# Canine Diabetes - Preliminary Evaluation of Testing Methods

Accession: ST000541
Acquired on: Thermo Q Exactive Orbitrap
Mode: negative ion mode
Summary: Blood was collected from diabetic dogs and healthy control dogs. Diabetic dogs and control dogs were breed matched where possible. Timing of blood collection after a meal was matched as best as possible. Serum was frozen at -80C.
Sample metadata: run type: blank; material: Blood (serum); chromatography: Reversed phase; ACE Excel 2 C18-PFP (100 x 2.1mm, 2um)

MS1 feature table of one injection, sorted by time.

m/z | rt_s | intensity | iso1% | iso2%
163.0388 | 1022 | 9.7e4 | - | -
207.0550 | 1022 | 9.6e4 | - | -
195.0312 | 1022 | 9.6e4 | - | -
79.0058 | 1022 | 9.6e4 | - | -
171.0197 | 1022 | 9.3e4 | - | -
235.0736 | 1022 | 9.3e4 | - | -
210.0421 | 1022 | 9.1e4 | - | -
196.0387 | 1022 | 9.1e4 | - | -
222.0785 | 1022 | 9.0e4 | - | -
186.0549 | 1022 | 8.9e4 | - | -
219.0424 | 1022 | 8.3e4 | - | -
196.0266 | 1022 | 8.1e4 | - | -
208.0384 | 1022 | 8.1e4 | - | -
233.0581 | 1022 | 7.3e4 | - | -
209.0703 | 1022 | 7.2e4 | - | -
234.0535 | 1022 | 7.1e4 | - | -
224.0579 | 1022 | 6.6e4 | - | -
199.0500 | 1022 | 6.5e4 | - | -
203.0576 | 1022 | 6.4e4 | - | -
187.0261 | 1022 | 6.3e4 | - | -
188.0464 | 1022 | 6.2e4 | - | -
211.0624 | 1022 | 6.1e4 | - | -
199.0375 | 1022 | 6.1e4 | - | -
187.0381 | 1022 | 5.9e4 | - | -
201.0419 | 1022 | 5.7e4 | - | -
239.0689 | 1022 | 5.6e4 | - | -
214.0734 | 1022 | 5.5e4 | - | -
186.0309 | 1022 | 5.2e4 | - | -
185.0833 | 1022 | 5.0e4 | - | -
199.0264 | 1022 | 4.8e4 | - | -
234.0657 | 1022 | 4.8e4 | - | -
222.0420 | 1022 | 4.7e4 | - | -
81.0089 | 1022 | 4.3e4 | - | -
226.0734 | 1022 | 4.2e4 | - | -
153.0333 | 1022 | 2.7e5 | - | -
137.0356 | 1022 | 2.4e5 | - | -
101.0142 | 1022 | 1.3e5 | - | -
139.0302 | 1022 | 1.3e5 | - | -
166.0287 | 1022 | 1.2e5 | - | -
98.0245 | 1022 | 9.5e4 | - | -
160.0154 | 1022 | 9.1e4 | - | -
176.0464 | 1022 | 7.2e4 | - | -
212.9373 | 1022 | 6.9e4 | - | -
207.0676 | 1022 | 5.9e4 | - | -
188.0339 | 1022 | 5.5e4 | - | -
222.0659 | 1022 | 5.5e4 | - | -
211.0498 | 1022 | 4.4e4 | - | -
205.0394 | 1022 | 4.2e4 | - | -
175.0382 | 1022 | 3.9e4 | - | -
221.0469 | 1022 | 3.7e4 | - | -
177.0208 | 1022 | 3.5e4 | - | -
96.0088 | 1023 | 2.4e5 | - | -
182.0600 | 1023 | 1.5e5 | - | -
109.0168 | 1023 | 1.0e5 | - | -
192.0443 | 1023 | 8.3e4 | - | -
205.0517 | 1023 | 7.4e4 | - | -
137.0145 | 1023 | 7.1e4 | - | -
151.0176 | 1023 | 7.0e4 | - | -
178.0622 | 1023 | 6.4e4 | - | -
178.0410 | 1023 | 5.7e4 | - | -
232.0629 | 1023 | 5.4e4 | - | -
247.0738 | 1023 | 5.2e4 | - | -
221.0696 | 1023 | 3.8e4 | - | -
151.0337 | 1023 | 3.5e4 | - | -
78.0218 | 1023 | 3.1e5 | - | -
152.9392 | 1023 | 1.8e5 | - | -
164.0254 | 1023 | 1.3e5 | - | -
139.0174 | 1023 | 5.0e4 | - | -
125.0356 | 1023 | 3.1e5 | - | -
108.9493 | 1023 | 1.4e5 | - | -
109.0156 | 1023 | 7.7e4 | - | -
190.9284 | 1023 | 6.1e4 | - | -
124.9444 | 1023 | 5.7e4 | - | -
74.0029 | 1023 | 4.7e4 | - | -
169.9419 | 1023 | 4.3e4 | - | -
100.0060 | 1023 | 3.8e4 | - | -
112.0191 | 1023 | 3.7e4 | - | -
109.9419 | 1023 | 7.8e4 | - | -
146.9385 | 1023 | 5.5e4 | - | -
83.0450 | 1023 | 3.4e4 | - | -
85.0289 | 1023 | 3.3e4 | - | -
97.0278 | 1023 | 3.2e4 | - | -
87.0195 | 1025 | 1.3e5 | - | -
82.9714 | 1025 | 9.5e4 | - | -
112.0152 | 1025 | 8.1e4 | - | -
78.9183 | 1025 | 7.1e4 | - | -
83.0008 | 1025 | 6.3e4 | - | -
162.9824 | 1025 | 3.5e4 | - | -
80.9744 | 1028 | 2.0e5 | - | -
115.0513 | 1029 | 4.8e4 | - | -
83.9960 | 1030 | 5.7e4 | - | -
79.0170 | 1031 | 6.1e4 | - | -
94.0407 | 1031 | 5.3e4 | - | -
97.0040 | 1031 | 5.1e4 | - | -
83.9960 | 1034 | 1.1e5 | 2 | -
78.9184 | 1036 | 4.2e4 | - | -
83.9960 | 1038 | 9.6e4 | - | -
90.0094 | 1040 | 6.7e4 | - | -
